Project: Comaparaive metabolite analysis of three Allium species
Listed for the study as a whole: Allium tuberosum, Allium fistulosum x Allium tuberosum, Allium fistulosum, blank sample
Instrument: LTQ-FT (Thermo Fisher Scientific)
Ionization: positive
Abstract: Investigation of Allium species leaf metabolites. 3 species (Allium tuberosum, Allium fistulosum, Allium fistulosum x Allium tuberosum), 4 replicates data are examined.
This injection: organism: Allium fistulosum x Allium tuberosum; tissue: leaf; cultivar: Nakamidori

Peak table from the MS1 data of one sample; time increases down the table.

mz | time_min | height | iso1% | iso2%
427.042 | 22.50 | 2.9e4 | - | -
376.042 | 22.53 | 3.4e4 | - | -
461.165 | 22.53 | 2.8e4 | - | -
142.097 | 22.56 | 4.0e4 | - | -
235.182 | 22.56 | 2.8e4 | - | -
333.104 | 22.59 | 1.9e4 | - | -
660.102 | 22.62 | 5.3e4 | - | -
561.090 | 22.62 | 3.0e4 | - | -
375.238 | 22.65 | 7.0e4 | - | -
443.155 | 22.65 | 5.7e4 | - | -
680.125 | 22.65 | 4.6e4 | - | -
609.241 | 22.68 | 1.6e4 | - | -
482.260 | 22.75 | 1.0e5 | - | -
401.974 | 22.75 | 3.9e4 | - | -
609.216 | 22.75 | 3.8e4 | - | -
810.379 | 22.75 | 2.8e4 | - | -
463.130 | 22.75 | 1.8e4 | - | -
491.970 | 22.79 | 4.8e4 | - | -
610.294 | 22.79 | 3.0e4 | - | -
198.185 | 22.79 | 2.1e4 | - | -
178.037 | 22.79 | 1.8e4 | - | -
385.044 | 22.83 | 2.5e4 | - | -
492.244 | 22.86 | 6.7e4 | - | -
611.189 | 22.86 | 6.4e4 | - | -
502.080 | 22.86 | 6.3e4 | - | -
475.217 | 22.86 | 6.0e4 | - | -
818.413 | 22.86 | 1.6e4 | - | -
872.290 | 22.89 | 2.6e4 | - | -
224.012 | 22.92 | 1.0e5 | - | -
419.191 | 22.92 | 5.9e4 | - | -
337.041 | 22.95 | 3.1e4 | - | -
817.218 | 22.98 | 5.1e4 | - | -
459.222 | 22.98 | 4.5e4 | - | -
810.934 | 23.02 | 3.8e4 | - | -
812.419 | 23.02 | 2.0e4 | - | -
609.310 | 23.02 | 1.7e4 | - | -
224.186 | 23.02 | 1.7e4 | - | -
266.233 | 23.08 | 3.2e4 | - | -
315.093 | 23.08 | 3.0e4 | - | -
491.970 | 23.11 | 4.4e4 | - | -
385.044 | 23.11 | 4.1e4 | - | -
609.241 | 23.11 | 1.4e4 | - | -
522.016 | 23.14 | 3.4e4 | - | -
396.995 | 23.14 | 3.1e4 | - | -
137.009 | 23.14 | 2.9e4 | - | -
660.101 | 23.18 | 1.1e5 | - | -
540.947 | 23.18 | 3.9e4 | - | -
810.374 | 23.18 | 3.8e4 | 45 | -
611.233 | 23.18 | 3.5e4 | - | -
401.974 | 23.18 | 3.3e4 | - | -
178.036 | 23.18 | 1.9e4 | - | -
502.080 | 23.21 | 6.0e4 | - | -
452.228 | 23.24 | 7.4e4 | - | -
593.188 | 23.24 | 7.2e4 | 58 | -
409.206 | 23.24 | 2.3e4 | - | -
376.042 | 23.31 | 3.3e4 | - | -
431.118 | 23.31 | 2.9e4 | - | -
1079.805 | 23.37 | 4.7e4 | 117 | -
354.068 | 23.37 | 4.5e4 | - | -
810.314 | 23.37 | 1.9e4 | - | -
198.185 | 23.37 | 1.5e4 | - | -
337.041 | 23.40 | 4.8e4 | - | -
275.026 | 23.40 | 4.2e4 | - | -
266.232 | 23.40 | 3.2e4 | - | -
509.199 | 23.40 | 2.0e4 | - | -
567.091 | 23.43 | 1.9e4 | - | -
496.218 | 23.45 | 6.2e4 | - | -
419.191 | 23.45 | 3.7e4 | - | -
452.228 | 23.48 | 7.4e4 | - | -
444.038 | 23.48 | 5.4e4 | - | -
346.132 | 23.51 | 2.6e4 | - | -
178.036 | 23.51 | 1.6e4 | - | -
609.217 | 23.54 | 3.8e4 | - | -
558.585 | 23.54 | 2.7e4 | - | -
387.015 | 23.54 | 1.5e4 | - | -
241.075 | 23.57 | 4.9e4 | - | -
810.934 | 23.57 | 3.8e4 | - | -
198.185 | 23.57 | 1.6e4 | - | -
646.771 | 23.60 | 7.8e4 | - | -
142.097 | 23.60 | 5.5e4 | - | -
610.305 | 23.60 | 1.4e4 | - | -
386.015 | 23.64 | 6.5e4 | - | -
469.354 | 23.64 | 3.6e4 | - | -
242.074 | 23.64 | 1.5e4 | - | -
385.044 | 23.67 | 4.5e4 | - | -
810.844 | 23.67 | 1.8e4 | - | -
812.419 | 23.67 | 1.7e4 | - | -
391.284 | 23.70 | 1.9e4 | - | -
459.223 | 23.77 | 8.0e4 | - | -
376.032 | 23.77 | 1.8e4 | - | -
378.029 | 23.77 | 1.6e4 | - | -
142.098 | 23.81 | 5.7e4 | - | -
388.160 | 23.84 | 8.4e4 | - | -
241.074 | 23.84 | 7.9e4 | - | -
466.080 | 23.84 | 5.6e4 | - | -
275.026 | 23.84 | 4.5e4 | - | -
425.053 | 23.84 | 4.3e4 | - | -
223.064 | 23.84 | 2.4e4 | - | -
190.071 | 23.84 | 2.0e4 | - | -
309.998 | 23.84 | 1.5e4 | - | -
544.128 | 23.87 | 8.0e4 | - | -
590.093 | 23.87 | 3.9e4 | - | -
748.264 | 23.91 | 6.3e4 | - | -
142.098 | 23.91 | 6.1e4 | - | -
249.206 | 23.94 | 4.0e4 | - | -
554.176 | 23.94 | 2.0e4 | - | -
376.028 | 23.94 | 1.8e4 | - | -
385.044 | 23.98 | 7.6e4 | - | -
463.131 | 23.98 | 1.4e4 | - | -
537.149 | 24.05 | 2.6e4 | - | -
470.357 | 24.05 | 1.4e4 | - | -
1031.542 | 24.09 | 4.4e4 | - | -
306.999 | 24.09 | 4.3e4 | - | -
692.075 | 24.12 | 2.8e4 | - | -
386.015 | 24.16 | 6.8e4 | - | -
427.041 | 24.16 | 4.4e4 | - | -
241.074 | 24.19 | 8.6e4 | - | -
357.062 | 24.19 | 5.1e4 | - | -
457.207 | 24.19 | 1.8e4 | - | -
239.212 | 24.19 | 1.4e4 | - | -
376.042 | 24.22 | 3.4e4 | - | -
461.223 | 24.22 | 1.6e4 | - | -
478.265 | 24.25 | 1.1e5 | 31 | -
627.243 | 24.25 | 9.0e4 | 40 | -
535.109 | 24.25 | 5.2e4 | - | -
680.198 | 24.25 | 4.5e4 | - | -
824.334 | 24.25 | 2.7e4 | - | -
376.032 | 24.25 | 1.8e4 | - | -
460.034 | 24.25 | 1.4e4 | - | -
609.310 | 24.28 | 1.4e4 | - | -
432.020 | 24.28 | 1.3e4 | - | -
1047.539 | 24.34 | 6.0e4 | 58 | -
360.144 | 24.34 | 2.6e4 | - | -
224.186 | 24.34 | 1.4e4 | - | -
386.015 | 24.37 | 7.0e4 | - | -
419.191 | 24.37 | 2.3e4 | - | -
1121.408 | 24.40 | 5.4e4 | 34 | -
431.080 | 24.40 | 2.0e4 | - | -
1495.668 | 24.40 | 1.8e4 | - | -
241.074 | 24.43 | 9.0e4 | - | -
142.098 | 24.49 | 4.7e4 | - | -
810.844 | 24.49 | 1.5e4 | - | -
249.206 | 24.52 | 4.1e4 | - | -
195.088 | 24.55 | 2.2e4 | - | -
208.082 | 24.55 | 1.9e4 | - | -
302.020 | 24.58 | 2.8e4 | - | -
554.175 | 24.58 | 1.5e4 | - | -
378.028 | 24.58 | 1.4e4 | - | -
517.173 | 24.61 | 9.6e4 | - | -
460.070 | 24.61 | 7.1e4 | - | -
480.280 | 24.61 | 5.7e4 | - | -
463.130 | 24.61 | 1.9e4 | - | -
541.281 | 24.61 | 1.5e4 | - | -
223.518 | 24.61 | 1.5e4 | - | -
309.997 | 24.64 | 1.5e4 | - | -
811.377 | 24.67 | 1.8e4 | - | -
142.098 | 24.70 | 4.5e4 | - | -
463.254 | 24.70 | 3.6e4 | - | -
599.226 | 24.70 | 3.2e4 | - | -
778.275 | 24.70 | 2.9e4 | - | -
593.150 | 24.70 | 1.7e4 | - | -
470.357 | 24.73 | 1.8e4 | - | -
316.093 | 24.73 | 1.5e4 | - | -
239.212 | 24.78 | 1.3e4 | - | -
387.015 | 24.81 | 1.6e4 | - | -
610.305 | 24.81 | 1.4e4 | - | -
831.235 | 24.84 | 5.9e4 | - | -
178.036 | 24.84 | 5.1e4 | - | -
475.160 | 24.84 | 4.4e4 | - | -
142.098 | 24.84 | 3.1e4 | - | -
1113.442 | 24.87 | 3.4e4 | - | -
818.413 | 24.87 | 2.4e4 | - | -
609.310 | 24.87 | 1.9e4 | - | -
522.017 | 24.87 | 1.9e4 | - | -
457.207 | 24.90 | 3.9e4 | - | -
533.129 | 24.90 | 2.4e4 | - | -
1103.703 | 24.90 | 2.2e4 | - | -
787.208 | 24.93 | 5.7e4 | - | -
142.097 | 24.93 | 4.4e4 | - | -
459.222 | 24.96 | 6.4e4 | - | -
810.378 | 24.96 | 3.5e4 | - | -
376.032 | 24.96 | 1.6e4 | - | -
595.195 | 24.99 | 3.2e4 | - | -
810.357 | 25.02 | 7.1e4 | - | -
544.127 | 25.02 | 5.6e4 | - | -
637.176 | 25.02 | 2.9e4 | - | -
661.698 | 25.02 | 1.7e4 | - | -
563.140 | 25.05 | 3.8e4 | 44 | -
460.034 | 25.05 | 1.9e4 | - | -
810.106 | 25.08 | 5.8e4 | 80 | -
1267.467 | 25.08 | 3.8e4 | 86 | -
810.875 | 25.08 | 3.0e4 | - | -
461.238 | 25.08 | 2.9e4 | - | -
198.185 | 25.08 | 2.0e4 | - | -
580.166 | 25.08 | 1.6e4 | - | -
612.289 | 25.08 | 1.5e4 | - | -
1080.472 | 25.08 | 1.4e4 | - | -
376.042 | 25.11 | 3.7e4 | - | -
1120.730 | 25.11 | 1.5e4 | - | -
282.101 | 25.14 | 4.6e4 | - | -
306.999 | 25.14 | 4.0e4 | - | -
264.090 | 25.14 | 1.4e4 | - | -
386.015 | 25.17 | 6.5e4 | - | -
809.855 | 25.17 | 4.4e4 | 66 | -
195.088 | 25.17 | 2.4e4 | - | -
477.197 | 25.17 | 2.3e4 | - | -
810.433 | 25.19 | 5.1e4 | - | -
142.097 | 25.19 | 4.2e4 | - | -
333.103 | 25.19 | 3.3e4 | - | -
558.920 | 25.19 | 2.7e4 | - | -
554.168 | 25.23 | 3.5e4 | - | -
357.062 | 25.26 | 6.3e4 | - | -
431.080 | 25.26 | 2.1e4 | - | -
811.375 | 25.26 | 1.6e4 | - | -
660.396 | 25.26 | 1.5e4 | - | -
1101.666 | 25.32 | 1.8e4 | - | -
486.140 | 25.35 | 3.0e4 | - | -
473.111 | 25.37 | 8.5e4 | - | -
436.218 | 25.37 | 7.1e4 | - | -
811.382 | 25.37 | 1.4e4 | - | -
609.291 | 25.43 | 9.1e4 | - | -
810.399 | 25.43 | 8.7e4 | - | -
1070.099 | 25.43 | 6.2e4 | - | -
1070.433 | 25.43 | 4.9e4 | - | -
469.354 | 25.43 | 4.5e4 | - | -
810.844 | 25.43 | 2.1e4 | - | -
1070.161 | 25.46 | 3.6e4 | - | -
1070.831 | 25.46 | 2.4e4 | - | -
195.088 | 25.46 | 2.2e4 | - | -
182.985 | 25.46 | 1.5e4 | - | -
811.437 | 25.49 | 2.2e4 | - | -
243.071 | 25.49 | 1.8e4 | - | -
142.097 | 25.52 | 4.7e4 | - | -
459.222 | 25.52 | 3.7e4 | - | -
554.176 | 25.52 | 1.6e4 | - | -
1105.383 | 25.56 | 3.2e4 | - | -
241.075 | 25.59 | 1.0e5 | - | -
419.191 | 25.59 | 4.1e4 | - | -
386.040 | 25.59 | 3.9e4 | - | -
463.959 | 25.59 | 3.4e4 | - | -
578.311 | 25.59 | 1.8e4 | - | -
895.361 | 25.62 | 4.7e4 | - | -
382.029 | 25.62 | 2.4e4 | - | -
178.035 | 25.62 | 1.8e4 | - | -
224.012 | 25.65 | 8.7e4 | - | -
540.947 | 25.68 | 4.9e4 | - | -
628.195 | 25.68 | 1.4e4 | - | -
282.101 | 25.72 | 4.0e4 | - | -
456.129 | 25.75 | 7.1e4 | - | -
142.097 | 25.75 | 4.6e4 | - | -
818.914 | 25.79 | 1.8e4 | - | -
1106.385 | 25.82 | 2.2e4 | - | -
282.101 | 25.86 | 4.4e4 | - | -
442.280 | 25.86 | 3.9e4 | - | -
1159.331 | 25.86 | 3.3e4 | - | -
369.013 | 25.89 | 9.8e4 | - | -
386.040 | 25.89 | 3.0e4 | - | -
463.959 | 25.89 | 2.3e4 | - | -
266.233 | 25.92 | 3.8e4 | - | -
308.000 | 25.92 | 1.8e4 | - | -
554.176 | 25.92 | 1.7e4 | - | -
757.197 | 25.99 | 4.2e4 | - | -
563.140 | 25.99 | 2.7e4 | - | -
223.064 | 25.99 | 2.6e4 | - | -
378.043 | 26.02 | 2.0e4 | - | -
470.356 | 26.02 | 1.3e4 | - | -
459.222 | 26.05 | 7.5e4 | - | -
486.270 | 26.05 | 5.8e4 | - | -
461.238 | 26.05 | 5.3e4 | - | -
554.170 | 26.05 | 2.6e4 | - | -
1103.703 | 26.05 | 2.1e4 | - | -
227.983 | 26.05 | 1.6e4 | - | -
436.218 | 26.08 | 4.6e4 | - | -
419.191 | 26.08 | 4.4e4 | - | -
142.097 | 26.08 | 2.6e4 | - | -
391.284 | 26.08 | 2.0e4 | - | -
241.075 | 26.15 | 9.1e4 | 9 | -
315.093 | 26.18 | 6.3e4 | - | -
376.032 | 26.18 | 2.4e4 | - | -
347.085 | 26.18 | 1.6e4 | - | -
811.385 | 26.18 | 1.4e4 | - | -
807.344 | 26.21 | 8.7e4 | 48 | -
236.184 | 26.21 | 5.3e4 | - | -
787.207 | 26.21 | 2.6e4 | - | -
1120.728 | 26.21 | 1.5e4 | - | -
609.260 | 26.31 | 5.2e4 | - | -
534.052 | 26.34 | 1.4e4 | - | -
266.232 | 26.37 | 3.8e4 | - | -
389.111 | 26.37 | 1.9e4 | - | -
223.064 | 26.43 | 2.8e4 | - | -
430.170 | 26.46 | 8.5e4 | - | -
395.133 | 26.46 | 5.4e4 | - | -
1016.483 | 26.46 | 2.5e4 | - | -
1118.721 | 26.50 | 6.6e4 | 71 | -
1021.417 | 26.50 | 3.6e4 | - | -
812.418 | 26.50 | 2.5e4 | - | -
378.029 | 26.50 | 1.7e4 | - | -
570.233 | 26.50 | 1.7e4 | - | -
301.042 | 26.58 | 8.9e4 | - | -
411.060 | 26.58 | 6.2e4 | - | -
142.097 | 26.58 | 5.1e4 | - | -
540.946 | 26.58 | 3.8e4 | - | -
503.212 | 26.61 | 5.1e4 | - | -
236.184 | 26.61 | 4.8e4 | - | -
535.215 | 26.61 | 3.5e4 | - | -
486.092 | 26.61 | 1.8e4 | - | -
224.012 | 26.64 | 6.0e4 | - | -
224.185 | 26.67 | 4.1e4 | - | -
1495.670 | 26.73 | 1.8e4 | - | -
611.169 | 26.73 | 1.5e4 | - | -
207.159 | 26.76 | 4.5e4 | - | -
394.349 | 26.76 | 1.3e4 | - | -
142.097 | 26.81 | 4.3e4 | - | -
252.217 | 26.81 | 2.4e4 | - | -
309.998 | 26.81 | 1.9e4 | - | -
316.096 | 26.84 | 1.4e4 | - | -
242.074 | 26.93 | 2.2e4 | - | -
226.039 | 26.96 | 4.0e4 | - | -
535.215 | 26.96 | 2.6e4 | - | -
282.102 | 26.99 | 4.4e4 | - | -
558.585 | 27.06 | 3.2e4 | - | -
198.185 | 27.06 | 2.1e4 | - | -
266.232 | 27.09 | 4.1e4 | - | -
142.097 | 27.09 | 4.0e4 | - | -
499.058 | 27.09 | 1.5e4 | - | -
609.260 | 27.12 | 5.4e4 | - | -
486.085 | 27.15 | 3.7e4 | - | -
242.074 | 27.15 | 2.2e4 | - | -
554.176 | 27.15 | 1.6e4 | - | -
282.101 | 27.18 | 6.1e4 | - | -
243.071 | 27.21 | 2.6e4 | - | -
411.060 | 27.24 | 4.7e4 | - | -
227.983 | 27.24 | 1.8e4 | - | -
224.012 | 27.28 | 6.5e4 | - | -
376.042 | 27.28 | 4.2e4 | - | -
376.028 | 27.28 | 3.0e4 | - | -
142.098 | 27.31 | 3.9e4 | - | -
540.946 | 27.37 | 5.3e4 | 56 | -
236.184 | 27.37 | 4.0e4 | - | -
812.418 | 27.37 | 2.3e4 | - | -
382.029 | 27.37 | 1.9e4 | - | -
586.321 | 27.40 | 1.8e4 | - | -
1103.701 | 27.43 | 2.4e4 | - | -
818.914 | 27.43 | 1.8e4 | - | -
535.215 | 27.46 | 4.1e4 | - | -
308.000 | 27.46 | 1.7e4 | - | -
224.012 | 27.52 | 5.8e4 | - | -
284.128 | 27.52 | 4.4e4 | - | -
610.260 | 27.55 | 1.4e4 | - | -
226.039 | 27.58 | 4.7e4 | - | -
185.012 | 27.61 | 6.1e4 | - | -
242.074 | 27.61 | 2.2e4 | - | -
578.311 | 27.61 | 2.1e4 | 78 | -
315.093 | 27.64 | 9.4e4 | - | -
325.963 | 27.64 | 5.3e4 | - | -
1495.681 | 27.64 | 2.1e4 | - | -
380.036 | 27.64 | 1.5e4 | - | -
226.039 | 27.67 | 9.0e4 | - | -
249.206 | 27.70 | 3.6e4 | - | -
378.025 | 27.70 | 2.7e4 | - | -
818.913 | 27.70 | 1.8e4 | - | -
630.311 | 27.73 | 4.2e4 | - | -
223.064 | 27.76 | 3.6e4 | - | -
224.186 | 27.76 | 1.9e4 | - | -
382.029 | 27.79 | 2.0e4 | - | -
142.097 | 27.86 | 4.1e4 | - | -
609.310 | 27.86 | 1.5e4 | - | -
266.232 | 27.88 | 3.2e4 | - | -
1103.067 | 27.88 | 1.6e4 | - | -
811.435 | 27.88 | 1.6e4 | - | -
789.334 | 27.92 | 7.8e4 | 47 | -
249.206 | 27.92 | 3.6e4 | - | -
1103.102 | 27.95 | 9.1e4 | 75 | -
595.144 | 27.95 | 6.6e4 | - | -
1102.601 | 27.98 | 3.5e4 | - | -
1120.727 | 27.98 | 1.9e4 | - | -
1118.689 | 27.98 | 1.8e4 | - | -
1102.851 | 28.01 | 6.6e4 | 112 | -
236.184 | 28.01 | 5.3e4 | - | -
142.097 | 28.01 | 4.1e4 | - | -
818.411 | 28.04 | 2.7e4 | - | -
463.130 | 28.04 | 2.1e4 | - | -
223.522 | 28.04 | 1.4e4 | - | -
221.066 | 28.07 | 2.6e4 | - | -
541.280 | 28.07 | 2.1e4 | - | -
195.088 | 28.07 | 1.9e4 | - | -
609.240 | 28.07 | 1.6e4 | - | -
224.185 | 28.10 | 1.6e4 | - | -
224.012 | 28.13 | 6.8e4 | - | -
198.185 | 28.13 | 1.9e4 | - | -
505.099 | 28.13 | 1.7e4 | - | -
518.057 | 28.20 | 5.7e4 | - | -
142.097 | 28.20 | 4.6e4 | - | -
378.039 | 28.20 | 3.4e4 | - | -
243.071 | 28.20 | 2.6e4 | - | -
625.155 | 28.26 | 8.2e4 | - | -
223.064 | 28.26 | 3.3e4 | - | -
224.186 | 28.29 | 1.9e4 | - | -
378.029 | 28.29 | 1.5e4 | - | -
242.077 | 28.35 | 1.7e4 | - | -
